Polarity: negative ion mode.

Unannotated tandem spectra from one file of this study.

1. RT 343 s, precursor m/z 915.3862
Moderate, 5 to 20%: m/z 259.8425
Intense, over 20%: m/z 216.0318 293.7776 353.1545 393.7930 524.2020 691.2057 834.7135

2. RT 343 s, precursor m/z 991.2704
Moderate, 5 to 20%: m/z 160.1024 199.2411 237.2908 269.1677 299.9426 699.7646 760.8702
Intense, over 20%: m/z 215.9220

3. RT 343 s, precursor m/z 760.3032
Intense, over 20%: m/z 64.9703 66.6451 67.5946 74.1982 74.7491 76.4569 109.5897 116.8247 239.9102 303.8366 347.5238

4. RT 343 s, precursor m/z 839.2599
Intense, over 20%: m/z 92.9282 103.9839 146.8952 272.8165 311.2675 585.3495

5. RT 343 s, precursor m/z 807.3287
Intense, over 20%: m/z 94.1080 111.0996 147.1425 468.9050 714.2098 759.3071

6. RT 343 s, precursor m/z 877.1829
Intense, over 20%: m/z 73.5855 111.3501 113.1649 181.7236 216.5532 216.5775 254.7890 269.0440 303.8348

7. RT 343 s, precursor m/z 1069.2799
Intense, over 20%: m/z 108.1060 161.0251 198.2557 322.8367 355.9322

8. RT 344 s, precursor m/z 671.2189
Moderate, 5 to 20%: m/z 51.9835 92.9222 109.0294 111.0760 163.9736 237.9237 241.2338 447.1130
Intense, over 20%: m/z 108.0219 152.0114 429.1057 671.2166

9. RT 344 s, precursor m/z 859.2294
Moderate, 5 to 20%: m/z 152.1797
Intense, over 20%: m/z 216.1458 216.1687 269.0482 457.7917 737.1264

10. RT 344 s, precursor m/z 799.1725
Intense, over 20%: m/z 56.8658 72.3425 76.3350 89.4595 116.9820 213.9534 217.3278 293.8069

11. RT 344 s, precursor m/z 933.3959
Intense, over 20%: m/z 216.8128 339.9111 512.6780 540.4330 647.7823 724.5685

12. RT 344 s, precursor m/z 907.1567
Intense, over 20%: m/z 285.0393 303.8394 335.0327 387.2002 574.4916 790.1839
